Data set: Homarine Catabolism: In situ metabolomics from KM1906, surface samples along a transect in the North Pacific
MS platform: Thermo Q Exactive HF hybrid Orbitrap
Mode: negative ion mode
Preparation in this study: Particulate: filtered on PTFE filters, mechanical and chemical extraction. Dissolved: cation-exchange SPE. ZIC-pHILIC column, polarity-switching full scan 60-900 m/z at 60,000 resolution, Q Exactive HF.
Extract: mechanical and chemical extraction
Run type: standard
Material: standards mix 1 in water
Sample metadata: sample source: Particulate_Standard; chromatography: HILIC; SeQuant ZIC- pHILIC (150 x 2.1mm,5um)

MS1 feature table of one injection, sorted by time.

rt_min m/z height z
16.74 71.013 5.8e4 -
16.74 96.056 4.4e4 -
16.77 99.019 5.4e4 -
16.77 97.040 4.5e4 -
16.77 100.039 4.2e4 -
16.78 189.078 8.4e4 -
16.78 90.009 7.8e4 -
16.78 164.939 5.2e4 -
16.78 78.958 4.0e4 -
16.83 193.973 5.9e4 -
16.83 123.901 5.5e4 -
16.84 94.992 7.5e4 -
16.86 65.997 1.3e5 -
16.86 147.067 9.5e4 -
16.86 186.078 9.3e4 -
16.86 114.019 8.2e4 -
16.86 74.024 8.1e4 -
16.86 149.046 6.2e4 -
16.86 157.997 6.1e4 -
16.86 114.933 5.7e4 -
16.86 160.051 5.7e4 -
16.86 173.083 5.3e4 -
16.87 202.073 5.0e4 -
16.87 136.978 4.6e4 -
16.89 188.954 6.2e4 -
16.89 155.946 5.8e4 -
16.89 137.035 5.1e4 -
16.90 142.962 7.8e4 -
16.92 173.977 7.8e4 -
16.92 249.970 6.0e4 -
16.95 138.914 5.0e4 -
16.96 115.075 2.9e5 -
16.96 109.941 5.4e4 -
16.96 63.961 4.8e4 -
16.99 61.970 4.9e4 -
16.99 257.948 4.0e4 -
17.01 156.000 1.3e5 -
17.02 65.013 2.2e5 -
17.02 212.240 1.2e5 -
17.02 190.918 8.6e4 -
17.02 121.040 8.2e4 -
17.02 111.055 7.1e4 -
17.02 215.083 5.6e4 -
17.02 230.967 4.7e4 -
17.04 68.013 2.3e5 -
17.04 136.051 1.7e5 -
17.04 82.029 1.5e5 -
17.04 157.051 1.3e5 -
17.04 137.035 6.9e4 -
17.04 151.039 6.4e4 -
17.04 147.067 5.9e4 -
17.04 192.911 5.4e4 -
17.05 133.040 6.3e4 -
17.05 325.185 5.9e4 -
17.07 145.051 2.3e5 -
17.07 105.045 1.7e5 -
17.07 175.062 8.5e4 -
17.07 177.078 6.7e4 -
17.07 61.037 5.1e4 -
17.08 189.078 9.6e4 -
17.08 272.925 8.1e4 -
17.08 111.019 7.4e4 -
17.08 198.078 6.2e4 -
17.08 283.630 5.1e4 -
17.10 115.003 6.2e4 -
17.10 157.086 5.1e4 -
17.11 123.933 5.1e4 -
17.14 138.066 1.1e5 -
17.14 238.949 5.5e4 -
17.14 136.979 4.7e4 -
17.16 112.998 5.8e4 -
17.19 222.930 8.5e4 -
17.21 180.958 7.3e4 -
17.21 337.906 5.3e4 -
17.21 61.027 4.9e4 -
17.21 288.959 3.5e4 -
17.24 164.939 6.9e4 -
17.24 114.934 4.8e4 -
17.24 143.071 4.1e4 -
17.27 136.978 6.9e4 -
17.27 123.887 4.0e4 -
17.27 195.947 3.9e4 -
17.27 128.034 3.6e4 -
17.28 117.018 7.5e4 -
17.28 325.185 4.8e4 -
17.30 220.945 7.2e4 -
17.30 311.169 5.8e4 -
17.30 258.944 5.1e4 -
17.30 237.124 4.3e4 -
17.31 174.974 7.2e4 -
17.33 61.037 4.7e4 -
17.33 63.961 3.9e4 -
17.34 157.011 9.7e4 -
17.34 76.997 7.5e4 -
17.37 226.999 1.0e5 -
17.37 123.901 7.6e4 -
17.37 230.967 4.1e4 -
17.39 193.973 5.8e4 -
17.39 157.086 4.6e4 -
17.42 65.997 7.6e4 -
